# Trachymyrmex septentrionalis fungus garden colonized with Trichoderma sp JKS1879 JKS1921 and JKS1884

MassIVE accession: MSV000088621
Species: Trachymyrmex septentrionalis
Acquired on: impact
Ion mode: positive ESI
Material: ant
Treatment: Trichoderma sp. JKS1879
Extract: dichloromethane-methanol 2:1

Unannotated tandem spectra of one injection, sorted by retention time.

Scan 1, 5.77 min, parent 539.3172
105.076 = 5
146.985 = 100
147.119 = 7
161.133 = 5
175.081 = 4
184.076 = 7
240.095 = 10
242.114 = 22
323.178 = 5
337.272 = 48
338.272 = 11
355.207 = 5
359.259 = 8
371.180 = 6
461.196 = 5
483.251 = 73
536.630 = 16
537.627 = 9

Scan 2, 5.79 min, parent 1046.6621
146.985 = 1
211.147 = 1
212.102 = 1
341.218 = 2
440.293 = 1
457.225 = 6
458.212 = 1
461.172 = 1
461.213 = 2
473.187 = 2
500.273 = 6
522.249 = 4
523.266 = 1
542.334 = 2
554.337 = 2
622.026 = 1
643.290 = 2
1046.664 = 100

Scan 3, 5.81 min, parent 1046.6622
104.110 = 15
184.072 = 9
214.157 = 3
382.169 = 3
420.232 = 3
440.325 = 3
483.247 = 17
484.255 = 3
502.322 = 3
503.335 = 3
520.339 = 11
521.343 = 10
523.333 = 3
542.316 = 28
543.330 = 9
544.320 = 3
1044.643 = 4
1046.662 = 100

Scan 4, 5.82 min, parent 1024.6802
104.113 = 38
354.235 = 27
368.256 = 87
439.293 = 62
453.308 = 100
454.308 = 27
483.247 = 35
520.335 = 28
542.318 = 64
543.330 = 38
553.332 = 63
567.353 = 43
652.400 = 64
666.416 = 31
737.455 = 80
738.456 = 28
794.483 = 39
795.477 = 27

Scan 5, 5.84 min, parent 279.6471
104.114 = 24
112.997 = 12
131.006 = 12
149.016 = 8
167.025 = 13
172.952 = 8
181.026 = 8
184.074 = 100
185.078 = 13
190.962 = 11
198.964 = 11
210.974 = 8
216.980 = 42
228.979 = 28
240.025 = 8
240.100 = 12
258.040 = 18
273.003 = 12

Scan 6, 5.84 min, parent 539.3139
104.112 = 32
146.985 = 18
256.129 = 7
337.275 = 8
439.220 = 4
483.247 = 100
484.250 = 5

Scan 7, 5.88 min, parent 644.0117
99.998 = 3
121.101 = 5
149.137 = 4
188.091 = 11
220.037 = 28
247.243 = 6
266.255 = 5
268.048 = 3
286.069 = 4
339.289 = 100
340.294 = 32
341.303 = 3
602.018 = 4
644.011 = 12

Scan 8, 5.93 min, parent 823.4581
102.060 = 5
128.073 = 4
257.113 = 100
258.116 = 12
259.116 = 7
266.147 = 4
270.144 = 7
284.158 = 13
328.191 = 4
342.198 = 17
343.206 = 4
369.215 = 21
370.194 = 86
371.200 = 15
455.249 = 54
456.252 = 17

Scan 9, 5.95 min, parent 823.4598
102.058 = 6
199.151 = 8
256.133 = 16
257.114 = 100
258.111 = 9
266.150 = 7
270.105 = 10
270.140 = 18
271.134 = 7
284.160 = 14
342.200 = 18
343.201 = 11
369.209 = 46
370.200 = 56
371.201 = 12
454.261 = 17
455.245 = 41
468.291 = 6

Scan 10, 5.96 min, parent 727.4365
201.160 = 44
211.147 = 15
256.126 = 18
257.115 = 71
258.121 = 15
270.147 = 27
271.120 = 15
326.239 = 17
354.239 = 100
369.212 = 51
370.206 = 52
371.206 = 17
384.215 = 17
439.290 = 50
455.257 = 39
496.307 = 66
609.405 = 27
631.423 = 30

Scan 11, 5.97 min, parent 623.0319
211.147 = 7
289.942 = 7
324.227 = 7
331.953 = 12
351.959 = 9
393.970 = 23
413.977 = 14
415.974 = 13
455.986 = 20
457.984 = 5
475.995 = 19
477.989 = 34
478.988 = 5
540.006 = 92
541.007 = 12
558.017 = 31
559.017 = 5
623.032 = 100

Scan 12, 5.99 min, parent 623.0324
269.937 = 6
287.948 = 5
289.943 = 7
331.954 = 12
351.958 = 9
353.956 = 6
393.970 = 28
413.976 = 14
415.970 = 18
455.987 = 20
457.978 = 7
475.993 = 24
477.988 = 38
478.988 = 5
540.005 = 100
541.008 = 11
558.017 = 34
623.031 = 87

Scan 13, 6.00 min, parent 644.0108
105.118 = 9
122.065 = 15
140.074 = 16
155.090 = 12
170.086 = 11
184.075 = 18
188.095 = 32
206.102 = 9
262.081 = 12
321.238 = 11
339.289 = 100
340.291 = 55
459.249 = 12
478.340 = 10
540.332 = 10
541.317 = 11
558.319 = 18
644.008 = 15

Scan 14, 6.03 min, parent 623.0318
211.144 = 9
269.938 = 5
289.943 = 6
324.228 = 11
331.953 = 13
351.960 = 8
393.968 = 23
413.977 = 11
415.972 = 14
455.985 = 19
457.983 = 6
475.993 = 19
477.989 = 34
540.007 = 98
541.009 = 10
558.017 = 29
559.018 = 6
623.032 = 100

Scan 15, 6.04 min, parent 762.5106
184.074 = 5
185.078 = 1
339.290 = 4
340.289 = 1
475.212 = 1
485.261 = 1
502.288 = 1
524.272 = 1
544.335 = 1
617.396 = 1
744.506 = 2
745.500 = 1
762.511 = 100

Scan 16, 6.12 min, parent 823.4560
102.059 = 5
104.119 = 5
185.091 = 8
257.113 = 100
258.115 = 8
271.129 = 6
281.127 = 6
284.159 = 14
342.199 = 22
343.205 = 8
369.211 = 27
370.195 = 98
371.195 = 18
455.246 = 38
456.251 = 10
459.228 = 5
463.229 = 5
475.220 = 5

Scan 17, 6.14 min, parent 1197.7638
225.129 = 1
275.134 = 1
339.288 = 1
409.294 = 1
454.314 = 1
462.311 = 1
480.308 = 2
485.264 = 1
502.291 = 2
522.353 = 2
524.272 = 2
525.282 = 1
544.344 = 2
545.340 = 1
568.354 = 1
955.601 = 1
1002.413 = 1
1197.767 = 100

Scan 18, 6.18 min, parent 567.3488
101.077 = 13
114.096 = 8
142.090 = 19
143.092 = 3
211.110 = 4
213.157 = 4
214.155 = 6
242.150 = 17
270.144 = 100
271.145 = 7
383.228 = 15
384.238 = 3
464.287 = 3
482.291 = 4

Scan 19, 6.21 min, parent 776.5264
171.113 = 2
184.075 = 8
197.128 = 2
270.143 = 2
282.178 = 3
299.173 = 2
355.203 = 3
413.261 = 2
414.275 = 3
427.275 = 2
440.261 = 2
484.318 = 2
525.351 = 2
544.333 = 2
758.510 = 2
759.520 = 2
774.499 = 5
776.530 = 100

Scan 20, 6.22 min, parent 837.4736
102.062 = 4
142.089 = 9
215.138 = 3
266.151 = 4
271.129 = 100
272.132 = 15
284.161 = 13
328.185 = 3
356.215 = 10
369.210 = 11
384.212 = 69
385.218 = 13
469.266 = 39
470.267 = 10

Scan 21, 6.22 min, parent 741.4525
142.088 = 9
215.176 = 53
216.180 = 10
243.133 = 6
257.115 = 9
271.129 = 92
272.130 = 14
284.159 = 6
356.216 = 11
369.215 = 14
370.199 = 8
384.213 = 100
385.216 = 21
455.254 = 7
469.264 = 99
470.267 = 23
645.431 = 56
646.432 = 26

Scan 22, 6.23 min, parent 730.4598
142.090 = 8
211.147 = 9
215.176 = 31
271.129 = 100
272.133 = 12
284.160 = 20
324.228 = 30
325.229 = 7
356.217 = 9
369.213 = 49
370.209 = 11
384.212 = 75
385.215 = 19
409.280 = 54
410.285 = 14
469.265 = 70
470.269 = 17
692.436 = 12

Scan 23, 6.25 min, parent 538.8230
289.153 = 2
317.666 = 1
338.690 = 2
352.192 = 2
361.199 = 2
381.215 = 3
438.238 = 2
466.267 = 2
466.768 = 2
467.259 = 1
520.815 = 5
521.314 = 3
521.816 = 1
529.818 = 26
530.319 = 16
530.822 = 6
531.318 = 1
538.823 = 100

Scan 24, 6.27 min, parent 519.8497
118.127 = 17
129.106 = 13
184.075 = 14
184.171 = 24
212.165 = 70
213.170 = 11
269.186 = 100
270.190 = 15
271.140 = 15
271.177 = 13
299.171 = 28
328.198 = 11
340.259 = 24
356.192 = 23
367.232 = 11
368.253 = 46
441.280 = 13
453.305 = 14

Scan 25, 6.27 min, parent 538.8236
269.181 = 3
289.155 = 4
317.663 = 2
338.691 = 5
339.191 = 3
352.190 = 3
361.198 = 3
381.212 = 4
381.717 = 2
404.732 = 4
438.240 = 4
520.809 = 6
521.319 = 3
529.817 = 27
530.318 = 18
530.820 = 5
536.611 = 5
538.824 = 100

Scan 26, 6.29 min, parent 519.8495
118.126 = 14
184.075 = 100
184.171 = 19
212.165 = 46
257.124 = 12
269.186 = 74
270.188 = 15
271.140 = 13
271.178 = 10
282.180 = 11
299.169 = 21
340.258 = 22
356.192 = 14
368.252 = 26
384.225 = 11
441.278 = 8
453.302 = 13
455.262 = 8

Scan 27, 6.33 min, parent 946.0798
282.183 = 7
355.198 = 21
374.239 = 8
440.250 = 40
441.248 = 9
568.308 = 7
653.363 = 27
654.365 = 9
738.417 = 37
739.420 = 13
754.483 = 100
755.486 = 45
756.487 = 9
768.498 = 29
769.487 = 19
770.497 = 7
851.502 = 11
852.504 = 7

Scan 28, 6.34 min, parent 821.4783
102.061 = 5
142.088 = 9
184.073 = 8
257.113 = 6
268.167 = 15
269.176 = 7
270.152 = 10
271.129 = 100
272.130 = 14
353.213 = 15
354.216 = 5
356.219 = 12
370.197 = 6
384.213 = 61
385.220 = 10
453.310 = 7
469.264 = 31
470.266 = 9

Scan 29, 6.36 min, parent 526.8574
118.127 = 18
198.186 = 44
214.119 = 10
226.181 = 83
227.185 = 11
271.141 = 15
271.176 = 14
283.201 = 100
284.204 = 17
299.171 = 32
354.274 = 18
356.192 = 32
370.205 = 10
382.268 = 41
384.223 = 13
441.279 = 15
467.323 = 15
469.277 = 12

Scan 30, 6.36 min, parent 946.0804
282.180 = 8
355.195 = 31
381.254 = 7
440.251 = 35
441.251 = 12
568.314 = 7
653.360 = 32
654.363 = 11
738.420 = 45
739.420 = 12
754.482 = 100
755.488 = 39
756.488 = 10
768.501 = 28
769.497 = 19
770.487 = 8
851.499 = 14
852.509 = 7

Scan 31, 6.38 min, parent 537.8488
118.125 = 40
143.120 = 9
157.098 = 9
184.076 = 14
198.187 = 79
226.181 = 100
227.180 = 25
231.206 = 9
242.148 = 7
283.204 = 66
284.202 = 13
310.204 = 11
336.264 = 7
354.276 = 21
370.220 = 7
382.271 = 33
383.276 = 8
529.816 = 13

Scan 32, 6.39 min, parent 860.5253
256.131 = 35
296.197 = 53
355.196 = 100
381.249 = 61
440.249 = 89
441.247 = 22
442.263 = 23
454.266 = 75
455.266 = 25
509.305 = 54
612.409 = 71
613.406 = 22
626.425 = 93
627.425 = 30
653.363 = 57
654.364 = 18
667.376 = 44
809.455 = 20

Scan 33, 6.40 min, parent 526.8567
98.991 = 4
106.054 = 4
155.013 = 15
173.023 = 8
186.016 = 3
198.186 = 6
226.180 = 10
267.266 = 3
283.199 = 11
284.206 = 3
299.170 = 5
341.303 = 100
342.307 = 22
354.300 = 10
382.272 = 5
421.266 = 5
467.318 = 3

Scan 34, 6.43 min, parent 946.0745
282.182 = 20
341.184 = 12
355.197 = 25
395.263 = 12
426.235 = 15
440.252 = 36
441.249 = 14
639.346 = 13
653.366 = 23
724.397 = 15
738.415 = 28
739.412 = 16
752.432 = 16
768.496 = 69
769.489 = 100
770.489 = 42
837.483 = 30
838.492 = 15

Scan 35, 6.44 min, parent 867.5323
256.130 = 24
296.196 = 18
355.198 = 60
381.248 = 36
440.249 = 90
441.251 = 23
442.263 = 20
454.265 = 19
509.307 = 19
568.308 = 17
612.408 = 13
626.423 = 100
627.425 = 36
666.419 = 13
667.378 = 71
668.379 = 24
738.415 = 23
823.470 = 22

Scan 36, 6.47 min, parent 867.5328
256.129 = 28
296.197 = 25
355.197 = 65
381.249 = 42
440.249 = 100
441.255 = 21
442.261 = 23
454.264 = 33
509.309 = 24
568.311 = 16
612.409 = 21
626.425 = 77
627.428 = 27
666.416 = 14
667.375 = 65
668.379 = 25
738.425 = 15
823.473 = 24

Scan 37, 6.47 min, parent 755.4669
169.136 = 24
185.128 = 6
197.130 = 42
228.170 = 5
229.159 = 7
254.188 = 6
258.113 = 4
282.181 = 100
283.184 = 14
353.251 = 5
375.230 = 5
381.249 = 33
382.252 = 6
411.225 = 7
510.291 = 13
638.352 = 7
737.469 = 5
755.471 = 25

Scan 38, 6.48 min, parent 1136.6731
199.107 = 5
270.146 = 7
355.197 = 58
356.201 = 11
440.250 = 100
441.252 = 13
568.308 = 17
653.359 = 63
654.364 = 25
655.369 = 7
738.414 = 80
739.418 = 36
740.415 = 7
851.499 = 19
852.505 = 10
938.532 = 7
1033.619 = 6
1136.661 = 13

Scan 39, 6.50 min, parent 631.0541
169.137 = 14
185.094 = 39
197.128 = 26
228.135 = 25
242.150 = 15
256.130 = 100
257.128 = 13
270.145 = 23
282.182 = 65
299.172 = 16
327.203 = 26
341.182 = 63
342.186 = 13
355.197 = 18
357.214 = 12
395.263 = 18
412.253 = 26
497.309 = 16

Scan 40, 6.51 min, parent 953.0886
282.181 = 5
355.197 = 13
374.239 = 4
440.249 = 21
441.252 = 5
523.322 = 5
653.363 = 19
654.365 = 6
738.416 = 27
739.418 = 11
768.498 = 100
769.500 = 46
770.503 = 12
790.480 = 6
791.474 = 5
851.499 = 11
852.501 = 5
938.533 = 5

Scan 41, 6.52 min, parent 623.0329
211.144 = 7
289.939 = 5
324.229 = 8
331.953 = 9
351.960 = 10
353.955 = 7
393.969 = 20
413.977 = 14
415.972 = 13
455.987 = 19
457.982 = 6
475.992 = 23
477.990 = 40
540.007 = 100
541.010 = 13
558.017 = 32
559.019 = 4
623.032 = 95

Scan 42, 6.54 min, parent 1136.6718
270.146 = 8
355.197 = 40
356.200 = 7
440.249 = 86
441.253 = 21
568.309 = 15
653.362 = 69
654.365 = 25
655.368 = 5
738.415 = 100
739.419 = 40
740.422 = 9
851.501 = 30
852.504 = 14
938.534 = 8
1033.608 = 7
1034.609 = 4
1136.673 = 14

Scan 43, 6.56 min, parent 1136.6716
270.144 = 8
355.197 = 54
356.201 = 9
440.250 = 93
441.252 = 22
568.309 = 14
569.311 = 6
653.361 = 69
654.362 = 23
655.369 = 5
738.414 = 100
739.419 = 43
740.422 = 9
851.500 = 25
852.503 = 13
938.529 = 7
1033.608 = 7
1136.675 = 12

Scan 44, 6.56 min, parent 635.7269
169.135 = 16
197.130 = 30
199.109 = 69
214.117 = 13
242.151 = 16
270.145 = 100
271.149 = 16
282.181 = 68
283.183 = 16
299.172 = 38
327.201 = 9
355.197 = 97
356.201 = 18
384.223 = 22
395.261 = 18
440.250 = 37
441.245 = 9
481.280 = 9

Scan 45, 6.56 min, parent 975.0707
355.199 = 21
356.200 = 10
440.247 = 36
441.260 = 10
546.355 = 36
568.331 = 11
653.356 = 25
654.377 = 12
738.410 = 39
739.425 = 15
768.503 = 27
790.482 = 69
791.485 = 40
792.483 = 14
806.457 = 14
851.505 = 12
973.060 = 15
975.074 = 100

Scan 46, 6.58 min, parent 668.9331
118.127 = 10
212.166 = 30
242.151 = 9
269.186 = 77
270.189 = 12
299.171 = 26
340.258 = 37
356.193 = 15
368.254 = 100
369.256 = 23
384.222 = 16
441.280 = 12
453.306 = 58
454.310 = 17
469.278 = 21
512.282 = 14
567.349 = 13
597.336 = 15

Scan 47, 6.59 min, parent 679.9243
118.127 = 14
129.105 = 12
184.172 = 11
212.166 = 47
213.168 = 7
231.208 = 9
242.151 = 13
269.187 = 92
270.188 = 15
299.171 = 6
340.258 = 38
341.264 = 10
368.254 = 100
369.255 = 27
453.307 = 50
454.308 = 16
608.376 = 16
609.375 = 6

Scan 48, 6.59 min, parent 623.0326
289.943 = 6
291.938 = 5
296.196 = 5
331.955 = 10
351.959 = 8
373.964 = 5
393.971 = 22
413.976 = 13
415.972 = 15
455.987 = 19
457.984 = 7
475.993 = 20
477.987 = 40
478.985 = 5
540.006 = 100
541.009 = 11
558.016 = 33
623.033 = 94

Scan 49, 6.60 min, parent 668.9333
184.172 = 9
212.165 = 41
242.149 = 11
269.186 = 87
270.190 = 15
299.170 = 33
340.258 = 42
356.190 = 18
368.253 = 100
369.256 = 25
384.224 = 9
441.280 = 13
453.305 = 59
454.310 = 13
469.275 = 18
512.282 = 19
586.393 = 10
597.333 = 16

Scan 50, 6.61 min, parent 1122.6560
256.132 = 11
327.204 = 6
341.181 = 70
342.182 = 12
454.266 = 77
455.270 = 22
582.325 = 14
667.378 = 85
668.380 = 29
669.382 = 8
752.431 = 100
753.432 = 38
754.439 = 10
837.484 = 95
838.487 = 46
839.490 = 12
924.520 = 11
1122.658 = 20

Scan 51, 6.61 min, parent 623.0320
287.947 = 5
289.946 = 5
291.937 = 6
331.953 = 11
351.961 = 9
353.956 = 4
393.969 = 17
413.978 = 13
415.972 = 15
455.985 = 21
457.981 = 7
475.991 = 22
477.988 = 42
478.989 = 5
540.005 = 100
541.006 = 12
558.016 = 36
623.032 = 95

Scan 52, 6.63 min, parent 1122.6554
256.130 = 19
341.182 = 78
342.183 = 17
355.199 = 14
440.248 = 34
454.265 = 82
455.270 = 18
582.327 = 18
653.359 = 12
667.376 = 100
668.383 = 41
724.397 = 12
738.419 = 13
752.432 = 91
753.433 = 49
837.485 = 88
838.491 = 36
1122.657 = 16

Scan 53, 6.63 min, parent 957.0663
270.144 = 13
341.180 = 17
355.197 = 33
440.250 = 45
441.253 = 17
653.363 = 30
654.365 = 14
667.377 = 16
738.417 = 44
739.420 = 23
752.432 = 17
768.498 = 16
769.482 = 57
770.489 = 36
790.481 = 100
791.474 = 84
792.474 = 31
837.484 = 22

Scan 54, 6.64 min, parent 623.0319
269.937 = 6
289.943 = 7
324.227 = 5
331.953 = 12
351.960 = 10
353.954 = 5
393.968 = 20
413.975 = 11
415.973 = 13
455.985 = 19
457.986 = 6
475.992 = 22
477.988 = 35
540.005 = 100
541.007 = 11
558.016 = 29
559.017 = 5
623.031 = 92

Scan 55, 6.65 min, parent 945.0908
282.182 = 7
355.197 = 14
374.238 = 7
395.262 = 8
440.249 = 26
441.250 = 5
523.324 = 6
651.382 = 6
653.362 = 18
654.363 = 7
738.414 = 24
739.417 = 12
768.498 = 100
769.499 = 47
770.503 = 16
851.497 = 9
922.541 = 9
923.537 = 5

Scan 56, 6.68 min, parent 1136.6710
270.145 = 6
355.198 = 50
356.201 = 8
440.250 = 100
441.253 = 26
568.309 = 15
569.318 = 4
653.362 = 69
654.363 = 24
655.368 = 6
738.416 = 97
739.420 = 41
740.420 = 9
851.500 = 27
852.500 = 10
938.531 = 7
1033.607 = 6
1136.669 = 10

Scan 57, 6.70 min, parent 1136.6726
270.141 = 6
355.197 = 52
356.199 = 10
440.251 = 100
441.253 = 29
568.309 = 21
569.310 = 7
653.366 = 51
654.364 = 26
655.361 = 7
738.416 = 81
739.417 = 34
740.429 = 6
851.499 = 23
852.511 = 12
938.554 = 7
1033.588 = 5
1136.680 = 10

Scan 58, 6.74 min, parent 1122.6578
256.128 = 9
341.181 = 95
342.182 = 15
440.253 = 8
454.267 = 89
455.267 = 25
582.321 = 21
667.379 = 95
668.382 = 27
669.381 = 9
752.431 = 100
753.437 = 43
754.440 = 15
837.488 = 91
838.486 = 37
839.499 = 12
924.511 = 12
1122.646 = 14

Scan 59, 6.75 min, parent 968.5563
270.141 = 14
355.200 = 24
440.248 = 45
653.368 = 24
654.359 = 12
738.408 = 53
739.412 = 26
782.507 = 20
783.505 = 17
790.490 = 28
791.473 = 49
792.467 = 19
793.483 = 18
804.497 = 100
805.499 = 48
851.498 = 23
852.505 = 15
968.568 = 26

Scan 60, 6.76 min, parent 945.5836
270.142 = 6
282.181 = 11
355.197 = 19
395.262 = 8
440.252 = 37
441.253 = 9
524.308 = 8
652.364 = 7
653.361 = 23
654.368 = 8
738.416 = 29
739.419 = 13
769.483 = 100
770.489 = 48
771.490 = 11
851.500 = 9
922.542 = 11
923.539 = 5

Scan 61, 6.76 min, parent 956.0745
270.143 = 18
282.180 = 21
355.196 = 59
440.251 = 57
468.282 = 15
653.362 = 45
738.416 = 43
739.417 = 18
766.447 = 16
768.500 = 53
769.496 = 59
770.493 = 18
782.508 = 21
791.465 = 100
792.467 = 43
793.462 = 16
851.501 = 31
852.504 = 18

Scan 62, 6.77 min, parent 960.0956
270.147 = 17
282.178 = 13
355.198 = 54
440.251 = 60
653.363 = 45
654.369 = 17
738.419 = 53
739.422 = 13
768.495 = 19
769.487 = 23
770.478 = 15
782.512 = 68
783.520 = 31
790.483 = 29
791.464 = 100
792.470 = 51
851.503 = 21
852.513 = 13

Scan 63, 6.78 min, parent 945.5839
270.143 = 9
282.178 = 17
355.196 = 27
395.260 = 11
440.249 = 39
441.250 = 9
524.304 = 8
568.304 = 8
652.354 = 11
653.370 = 32
738.413 = 26
739.412 = 12
768.498 = 9
769.483 = 100
770.488 = 41
771.486 = 19
851.503 = 9
922.533 = 9

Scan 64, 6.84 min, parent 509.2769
98.987 = 8
104.112 = 17
187.116 = 7
213.088 = 8
234.145 = 7
256.295 = 9
257.235 = 7
261.000 = 8
273.211 = 8
360.156 = 7
369.287 = 7
377.325 = 9
378.316 = 8
395.305 = 8
453.214 = 14
491.264 = 9
509.276 = 100

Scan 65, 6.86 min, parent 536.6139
102.100 = 3
104.109 = 3
123.121 = 3
126.007 = 3
183.080 = 3
184.075 = 11
251.172 = 2
283.262 = 11
284.281 = 3
284.335 = 7
285.331 = 4
289.011 = 2
300.285 = 5
340.321 = 40
365.129 = 2
399.267 = 2
534.598 = 6
536.610 = 100

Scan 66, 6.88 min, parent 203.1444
105.075 = 24
107.053 = 100
108.062 = 8
110.052 = 8
113.968 = 4
120.060 = 16
121.069 = 6
132.064 = 4
133.066 = 25
134.074 = 5
135.084 = 31
147.093 = 5
149.102 = 10
157.106 = 6
159.085 = 8
169.054 = 5
175.109 = 9
203.145 = 9

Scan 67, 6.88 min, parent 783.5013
98.985 = 6
105.075 = 8
169.137 = 11
184.075 = 100
185.080 = 7
197.129 = 27
242.194 = 6
282.183 = 62
283.190 = 7
389.242 = 5
395.263 = 8
396.264 = 6
411.225 = 10
411.266 = 5
413.254 = 6
524.317 = 8
599.371 = 6
783.512 = 19

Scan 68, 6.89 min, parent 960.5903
282.179 = 33
355.195 = 60
356.203 = 19
440.248 = 37
652.357 = 17
653.364 = 25
654.370 = 21
681.395 = 26
738.423 = 39
766.451 = 27
769.488 = 40
783.492 = 100
784.493 = 29
790.486 = 32
791.472 = 33
792.478 = 24
851.501 = 29
852.498 = 15

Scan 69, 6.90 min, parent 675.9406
143.120 = 9
184.075 = 13
212.164 = 46
283.201 = 100
284.208 = 16
299.171 = 21
354.274 = 20
356.192 = 14
370.209 = 12
382.271 = 73
383.270 = 25
384.222 = 10
441.284 = 11
467.322 = 44
468.328 = 16
469.272 = 15
512.275 = 13
597.337 = 11

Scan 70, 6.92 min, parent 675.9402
120.972 = 4
184.076 = 100
185.079 = 11
212.172 = 8
283.198 = 24
284.205 = 12
299.161 = 5
338.114 = 7
356.180 = 5
376.316 = 6
382.271 = 11
383.271 = 6
441.278 = 5
455.268 = 5
467.321 = 14
469.273 = 5
575.505 = 5
597.342 = 6

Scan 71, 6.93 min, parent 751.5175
121.104 = 1
135.117 = 1
142.955 = 1
149.134 = 1
185.069 = 1
230.168 = 1
234.926 = 1
269.154 = 1
273.102 = 1
278.223 = 1
282.836 = 1
284.323 = 1
314.268 = 1
329.088 = 1
368.394 = 1
398.350 = 1
435.116 = 1
751.518 = 100

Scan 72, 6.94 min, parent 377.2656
109.106 = 4
111.126 = 4
129.079 = 5
142.081 = 7
143.088 = 5
156.094 = 4
157.104 = 100
158.108 = 8
159.117 = 32
164.151 = 4
169.106 = 4
171.122 = 5
183.120 = 4
197.137 = 6
199.149 = 4
202.109 = 4
212.149 = 4
253.192 = 3

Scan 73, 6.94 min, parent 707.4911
107.059 = 1
126.060 = 1
184.075 = 3
204.092 = 1
215.146 = 1
216.926 = 1
267.167 = 1
282.045 = 1
284.330 = 1
324.224 = 1
363.109 = 1
379.120 = 1
379.205 = 1
407.166 = 1
427.269 = 1
534.367 = 1
671.174 = 1
707.492 = 100

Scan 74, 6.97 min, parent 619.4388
247.933 = 2
287.947 = 2
289.940 = 3
331.954 = 4
351.957 = 3
373.963 = 2
393.970 = 9
395.966 = 2
413.978 = 5
415.973 = 7
455.987 = 8
457.982 = 3
475.992 = 11
477.988 = 16
540.005 = 44
541.007 = 4
558.014 = 14
619.439 = 100
